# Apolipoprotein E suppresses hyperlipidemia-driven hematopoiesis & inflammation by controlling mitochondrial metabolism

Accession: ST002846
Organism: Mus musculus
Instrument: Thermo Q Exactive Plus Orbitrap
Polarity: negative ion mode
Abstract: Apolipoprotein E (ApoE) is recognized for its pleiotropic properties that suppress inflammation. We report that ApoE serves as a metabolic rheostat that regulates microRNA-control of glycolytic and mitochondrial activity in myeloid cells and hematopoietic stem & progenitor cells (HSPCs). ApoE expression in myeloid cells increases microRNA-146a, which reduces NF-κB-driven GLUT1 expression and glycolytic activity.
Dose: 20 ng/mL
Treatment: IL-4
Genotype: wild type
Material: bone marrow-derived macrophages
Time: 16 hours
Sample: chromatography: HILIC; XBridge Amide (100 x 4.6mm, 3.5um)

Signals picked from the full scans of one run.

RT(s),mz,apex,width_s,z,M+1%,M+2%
209,233.1550,2.1e5,12,-,-,-
209,159.8698,1.5e5,7,-,-,-
209,158.0461,1.5e5,15,-,-,-
209,210.9321,1.5e5,10,-,-,-
209,131.0352,1.5e5,20,-,-,-
209,267.0721,1.3e5,28,-,-,-
209,158.0097,1.3e5,15,-,-,-
209,203.0234,1.2e5,18,-,-,-
209,232.9796,9.2e4,13,-,-,-
210,153.0230,5.7e5,17,-,-,-
210,363.2032,5.6e5,15,1,20,-
210,347.2084,5.2e5,15,-,-,-
210,157.8724,5.0e5,13,-,-,-
210,221.8009,4.6e5,10,-,-,-
210,287.1059,4.3e5,8,-,-,-
210,214.8331,4.1e5,10,-,-,-
210,225.7961,3.8e5,8,-,-,-
210,196.0111,3.6e5,8,-,-,-
210,212.8351,3.4e5,8,-,-,-
210,309.1924,2.8e5,7,-,-,-
210,405.2505,2.6e5,18,-,-,-
210,267.1219,2.1e5,8,-,-,-
210,283.1322,2.0e5,8,-,-,-
210,216.8308,1.7e5,7,-,-,-
210,341.2343,1.4e5,18,-,-,-
210,399.1799,1.3e5,10,-,-,-
210,290.1695,1.1e5,8,-,-,-
210,281.2128,1.0e5,8,-,-,-
210,351.1849,9.9e4,8,-,-,-
210,130.0512,9.8e4,20,-,-,-
210,144.0669,8.8e4,18,-,-,-
212,253.1238,8.6e5,7,-,-,-
212,285.2439,7.9e5,10,1,17,-
212,315.2296,5.4e5,7,-,-,-
212,305.1975,2.9e5,13,-,-,-
212,193.0910,2.6e5,7,-,-,-
212,286.1665,2.6e5,8,-,-,-
212,209.1550,2.5e5,23,-,-,-
212,297.1155,2.3e5,8,-,-,-
212,137.9869,2.0e5,13,-,-,-
212,477.1776,1.8e5,13,-,-,-
212,363.2398,1.8e5,17,-,-,-
212,291.1836,1.6e5,12,-,-,-
212,325.2392,1.4e5,20,-,-,-
212,149.9450,1.3e5,18,-,-,-
212,343.1409,1.3e5,8,-,-,-
212,353.1745,1.2e5,8,-,-,-
212,263.1867,1.0e5,15,-,-,-
212,166.0150,9.3e4,7,-,-,-
212,207.1393,8.9e4,8,-,-,-
213,237.0441,5.1e5,15,-,-,-
213,209.0493,4.8e5,13,-,-,-
213,852.6208,4.3e5,7,-,-,-
213,421.2455,3.8e5,13,-,-,-
213,313.2025,3.1e5,28,-,-,-
213,315.1608,3.0e5,15,-,-,-
213,327.2183,2.3e5,22,-,-,-
213,219.1394,2.3e5,8,-,-,-
213,116.0355,1.7e5,28,-,-,-
213,295.1341,1.6e5,10,-,-,-
213,435.2606,1.3e5,15,-,-,-
213,239.0969,1.3e5,10,-,-,-
213,479.2870,1.3e5,8,-,-,-
213,335.2235,1.2e5,15,-,-,-
213,337.1695,1.1e5,7,-,-,-
213,332.2083,1.1e5,7,-,-,-
213,339.2182,1.1e5,15,-,-,-
213,341.2706,1.0e5,15,-,-,-
213,323.1858,9.5e4,11,-,-,-
213,353.2335,8.9e4,13,-,-,-
215,127.8976,7.4e5,30,-,-,-
215,116.9347,6.0e5,25,-,-,-
215,115.0402,4.1e5,55,-,-,-
215,826.6025,3.4e5,7,1,60,-
215,207.0124,2.5e5,7,-,-,-
215,202.0548,2.4e5,8,-,-,-
215,228.0705,2.3e5,7,-,-,-
215,307.2051,2.1e5,11,-,-,-
215,343.2499,1.3e5,27,-,-,-
215,195.0611,1.1e5,7,-,-,-
215,213.0231,9.3e4,7,-,-,-
215,169.8777,8.5e4,8,-,-,-
217,866.5997,6.6e5,8,1,42,-
217,181.9921,5.8e5,8,-,-,-
217,868.6142,4.5e5,8,1,42,-
217,193.0640,3.6e5,10,-,-,-
217,864.5838,2.6e5,7,-,-,-
217,379.2166,8.6e4,8,-,-,-
218,840.5847,1.0e6,8,1,52,29
218,223.0285,6.0e5,11,-,-,-
218,774.5511,5.1e5,7,1,50,-
218,772.5358,4.8e5,7,1,52,-
218,844.6158,4.3e5,8,1,52,-
218,195.0337,3.7e5,11,-,-,-
218,776.5651,3.0e5,8,-,-,-
218,249.1138,3.0e5,7,-,-,-
218,240.0995,2.9e5,7,-,-,-
218,221.1548,2.6e5,7,-,-,-
218,205.1237,2.3e5,10,-,-,-
218,305.1250,1.5e5,13,-,-,-
218,185.0282,1.3e5,8,-,-,-
220,746.5177,9.5e5,10,1,39,-
220,280.0944,8.5e5,7,-,-,-
220,263.1328,7.2e5,20,-,-,-
220,750.5505,6.4e5,10,1,53,-
220,311.2233,5.5e5,16,1,23,-
220,87.0455,5.4e5,8,-,-,-
220,115.0039,5.1e5,8,-,-,-
220,329.1531,5.0e5,7,-,-,-
220,236.1058,2.7e5,7,-,-,-
220,315.2185,2.6e5,26,-,-,-
220,297.1348,2.1e5,25,-,-,-
220,345.1476,1.7e5,8,-,-,-
220,331.1505,1.7e5,7,-,-,-
220,262.1299,1.5e5,16,-,-,-
220,167.8779,1.1e5,11,-,-,-
222,818.5973,8.0e5,10,1,46,-
222,214.9886,8.0e5,7,-,-,-
222,137.0247,7.5e5,8,-,-,-
222,225.0808,7.3e5,8,-,-,-
222,188.0390,5.6e5,7,-,-,-
222,816.5822,5.4e5,8,1,55,-
222,766.5467,5.2e5,8,1,53,-
222,253.1813,3.9e5,25,-,-,-
222,197.0493,3.4e5,15,-,-,-
222,216.9855,3.4e5,7,-,-,-
222,209.0823,2.4e5,10,-,-,-
222,198.0775,2.3e5,10,-,-,-
222,341.1978,2.1e5,16,-,-,-
222,325.1432,1.3e5,7,-,-,-
222,158.9116,1.3e5,13,-,-,-
222,355.2137,1.1e5,13,-,-,-
223,449.1513,9.6e5,8,-,-,-
223,132.8681,9.6e5,37,-,-,-
223,790.5700,9.5e5,7,1,47,-
223,257.1035,7.6e5,15,-,-,-
223,341.1614,7.5e5,7,-,-,-
223,297.2077,5.8e5,13,-,-,-
223,299.1869,5.7e5,21,-,-,-
223,164.0720,4.5e5,7,-,-,-
223,199.0074,4.1e5,8,-,-,-
223,251.1657,3.7e5,12,-,-,-
223,255.1016,3.7e5,8,-,-,-
223,158.9394,3.4e5,43,-,-,-
223,209.0129,3.3e5,8,-,-,-
223,157.1292,3.1e5,7,-,-,-
223,136.8634,2.5e5,27,-,-,-
223,325.2027,2.0e5,10,-,-,-
225,267.1606,1.2e6,8,1,16,-
225,127.0767,8.8e5,8,-,-,-
225,391.1983,7.9e5,10,-,-,-
225,191.1081,6.1e5,8,-,-,-
225,199.0616,5.9e5,20,-,-,-
225,73.0297,5.7e5,210,-,-,-
225,169.1237,5.6e5,12,-,-,-
225,313.2390,4.6e5,10,-,-,-
225,277.0076,4.4e5,12,-,-,-
225,99.0815,2.9e5,12,-,-,-
225,279.0047,2.2e5,13,-,-,-
225,269.1030,1.8e5,15,-,-,-
227,265.1482,1.4e6,7,-,-,-
227,271.1555,1.3e6,10,-,-,-
227,289.1661,1.1e6,13,1,19,-
227,269.1761,1.0e6,13,-,-,-
227,287.1504,1.0e6,8,-,-,-
227,351.1856,1.0e6,7,-,-,-
227,509.2889,9.1e5,5,-,-,-
227,211.1343,8.9e5,12,-,-,-
227,275.1503,8.9e5,8,-,-,-
227,401.0881,8.6e5,5,-,-,-
227,287.1868,7.4e5,8,-,-,-
227,283.1557,6.8e5,8,-,-,-
227,285.1711,6.6e5,15,-,-,-
227,267.0911,6.5e5,17,-,-,-
227,285.1348,6.5e5,35,-,-,-
227,225.1500,6.4e5,12,-,-,-
227,297.1715,5.6e5,8,-,-,-
227,235.1017,5.5e5,8,-,-,-
227,243.0877,5.5e5,10,-,-,-
227,193.0181,5.5e5,8,-,-,-
227,301.1663,5.3e5,13,-,-,-
227,249.1172,5.2e5,13,-,-,-
227,299.1506,5.1e5,20,-,-,-
227,449.2401,5.1e5,10,-,-,-
227,283.1190,5.0e5,8,-,-,-
227,183.0336,4.9e5,8,-,-,-
227,279.1278,4.8e5,7,-,-,-
227,303.1455,4.8e5,35,-,-,-
227,313.1663,4.5e5,13,-,-,-
227,275.1139,4.5e5,13,-,-,-
227,101.0609,4.2e5,10,-,-,-
227,315.2547,4.1e5,12,-,-,-
227,325.1664,4.0e5,12,-,-,-
227,267.1239,4.0e5,12,-,-,-
227,247.1191,3.7e5,28,-,-,-
227,131.0716,3.6e5,12,-,-,-
227,239.1656,3.6e5,18,-,-,-
227,329.1616,3.5e5,10,-,-,-
227,281.1415,3.4e5,10,-,-,-
227,447.2610,3.4e5,10,-,-,-
